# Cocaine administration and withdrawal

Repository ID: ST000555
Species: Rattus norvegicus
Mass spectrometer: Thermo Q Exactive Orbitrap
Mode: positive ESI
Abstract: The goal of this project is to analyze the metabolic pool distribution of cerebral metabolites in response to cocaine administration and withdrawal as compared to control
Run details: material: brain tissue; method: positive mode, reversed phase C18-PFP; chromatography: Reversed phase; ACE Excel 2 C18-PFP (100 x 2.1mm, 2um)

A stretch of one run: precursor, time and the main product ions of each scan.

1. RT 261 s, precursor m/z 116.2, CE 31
70.1 / 100, 71.2 / 1, 84.1 / 4, 85.1 / 1, 88.1 / 1, 116.0 / 1

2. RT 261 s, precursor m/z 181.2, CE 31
132.1 / 3, 133.1 / 56, 134.1 / 100, 135.1 / 25, 136.2 / 2, 138.2 / 1, 149.0 / 17, 160.9 / 2, 162.0 / 4, 163.1 / 6, 164.2 / 1

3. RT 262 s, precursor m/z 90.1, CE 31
57.0 / 2, 58.0 / 2, 59.0 / 1, 61.0 / 7, 61.9 / 58, 72.1 / 100, 73.0 / 5, 90.2 / 2

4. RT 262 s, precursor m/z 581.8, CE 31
221.1 / 13, 229.5 / 8, 251.5 / 7, 265.2 / 7, 273.6 / 9, 295.5 / 10, 300.2 / 7, 305.9 / 10, 320.4 / 12, 335.0 / 8, 349.6 / 10, 546.9 / 12, 561.4 / 9, 570.4 / 100

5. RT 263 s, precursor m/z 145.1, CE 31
85.1 / 100, 86.2 / 6, 98.1 / 1, 99.1 / 3, 101.1 / 2, 103.2 / 5, 127.0 / 48

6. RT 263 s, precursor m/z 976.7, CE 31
542.3 / 21, 725.4 / 6, 790.8 / 15, 859.3 / 7, 865.1 / 29, 895.1 / 10, 902.6 / 5, 908.8 / 16, 912.4 / 8, 932.3 / 12, 932.9 / 100, 934.5 / 7, 944.5 / 8, 946.6 / 13

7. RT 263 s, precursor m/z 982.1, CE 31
898.1 / 32, 899.7 / 25, 902.1 / 41, 937.0 / 100, 937.7 / 30, 949.0 / 31, 950.3 / 26, 953.5 / 59, 954.2 / 32, 960.3 / 41, 963.3 / 78, 966.3 / 53, 968.5 / 36, 969.4 / 53

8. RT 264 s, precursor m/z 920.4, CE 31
801.1 / 46, 837.0 / 53, 838.1 / 39, 845.7 / 26, 874.9 / 100, 880.6 / 30, 890.3 / 29, 892.6 / 46, 901.5 / 52, 902.4 / 24, 903.2 / 25, 904.1 / 31, 910.0 / 54, 911.2 / 24

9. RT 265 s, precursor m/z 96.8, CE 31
55.1 / 91, 66.9 / 5, 69.1 / 100, 79.1 / 18, 97.1 / 13

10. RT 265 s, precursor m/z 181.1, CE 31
132.3 / 4, 133.2 / 64, 134.1 / 100, 135.1 / 24, 136.1 / 1, 138.2 / 1, 148.9 / 16, 152.2 / 1, 153.1 / 1, 161.0 / 2, 162.1 / 5, 163.1 / 7, 164.1 / 2

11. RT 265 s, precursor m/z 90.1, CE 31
57.1 / 2, 59.8 / 3, 61.2 / 36, 62.1 / 72, 72.1 / 100, 73.2 / 7, 90.1 / 7

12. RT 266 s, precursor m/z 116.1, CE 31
70.1 / 100, 84.1 / 5, 97.1 / 2, 116.2 / 1

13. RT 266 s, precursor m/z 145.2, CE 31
85.1 / 100, 86.1 / 7, 99.1 / 3, 101.0 / 2, 103.2 / 4, 117.1 / 2, 127.1 / 48

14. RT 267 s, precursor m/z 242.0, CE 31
225.1 / 100

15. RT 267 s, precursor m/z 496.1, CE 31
221.1 / 30, 265.1 / 30, 273.4 / 24, 285.6 / 29, 300.3 / 33, 314.8 / 29, 317.6 / 24, 328.8 / 30, 339.7 / 28, 343.8 / 26, 350.7 / 30, 361.6 / 28, 372.5 / 28, 483.0 / 100

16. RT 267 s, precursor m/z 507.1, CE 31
221.1 / 30, 251.6 / 27, 270.8 / 46, 285.4 / 41, 300.2 / 31, 314.8 / 53, 328.7 / 34, 329.5 / 36, 343.9 / 27, 350.7 / 44, 361.7 / 29, 372.7 / 30, 394.8 / 36, 494.1 / 100

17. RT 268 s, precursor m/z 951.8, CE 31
869.4 / 71, 870.2 / 39, 892.1 / 22, 900.6 / 21, 902.5 / 17, 906.4 / 26, 907.2 / 81, 908.3 / 23, 922.0 / 18, 923.4 / 19, 932.5 / 16, 933.3 / 22, 935.7 / 49, 936.3 / 100

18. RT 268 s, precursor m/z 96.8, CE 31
55.2 / 43, 68.0 / 12, 69.1 / 100, 79.1 / 28

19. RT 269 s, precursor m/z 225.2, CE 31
119.1 / 7, 133.1 / 100, 134.2 / 9, 161.1 / 43, 162.1 / 4, 165.1 / 11, 174.1 / 22, 175.2 / 3, 177.1 / 2, 179.1 / 3, 189.1 / 6, 192.1 / 4, 207.1 / 56, 208.1 / 6

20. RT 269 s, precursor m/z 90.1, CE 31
57.5 / 2, 59.3 / 1, 61.4 / 34, 62.1 / 46, 72.1 / 100, 73.2 / 2, 90.2 / 2

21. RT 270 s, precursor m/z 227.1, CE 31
119.1 / 7, 120.2 / 5, 133.2 / 82, 134.2 / 100, 135.2 / 6, 161.1 / 27, 162.1 / 50, 166.1 / 11, 167.1 / 6, 174.1 / 13, 175.1 / 23, 190.1 / 7, 208.1 / 69, 209.1 / 88

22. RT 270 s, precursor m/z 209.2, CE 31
133.2 / 13, 134.2 / 100, 135.1 / 25

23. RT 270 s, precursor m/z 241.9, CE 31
225.1 / 100

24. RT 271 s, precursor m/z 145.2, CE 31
85.1 / 100, 86.2 / 6, 88.0 / 2, 99.1 / 3, 101.1 / 2, 103.2 / 5, 127.1 / 47

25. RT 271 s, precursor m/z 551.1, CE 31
221.1 / 79, 251.7 / 74, 273.5 / 63, 285.6 / 77, 300.1 / 100, 314.9 / 70, 317.7 / 68, 328.7 / 73, 335.1 / 92, 339.6 / 82, 344.0 / 85, 361.5 / 73, 531.4 / 69, 538.1 / 94

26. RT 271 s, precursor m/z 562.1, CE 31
221.1 / 73, 251.6 / 100, 273.6 / 62, 295.7 / 92, 300.2 / 72, 335.1 / 65, 339.7 / 83, 344.1 / 82, 361.7 / 72, 364.5 / 65, 383.6 / 62, 531.5 / 70, 546.7 / 73, 549.1 / 67

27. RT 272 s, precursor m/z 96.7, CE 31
55.1 / 88, 67.2 / 5, 69.1 / 100, 79.0 / 35, 82.1 / 6

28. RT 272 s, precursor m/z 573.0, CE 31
221.1 / 85, 251.6 / 76, 285.6 / 81, 295.6 / 74, 300.1 / 95, 314.9 / 78, 320.6 / 84, 328.8 / 78, 339.6 / 100, 343.9 / 93, 350.6 / 100, 361.8 / 86, 372.7 / 86, 383.6 / 72

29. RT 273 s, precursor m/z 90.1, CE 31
57.0 / 3, 58.2 / 1, 58.9 / 1, 61.4 / 47, 62.1 / 54, 70.7 / 1, 72.0 / 100, 73.1 / 6, 90.1 / 6

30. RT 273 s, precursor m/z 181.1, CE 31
132.2 / 4, 133.1 / 61, 134.1 / 100, 135.1 / 20, 136.2 / 1, 138.1 / 2, 148.4 / 1, 149.1 / 17, 152.1 / 1, 161.0 / 2, 162.0 / 5, 163.0 / 6, 164.2 / 1
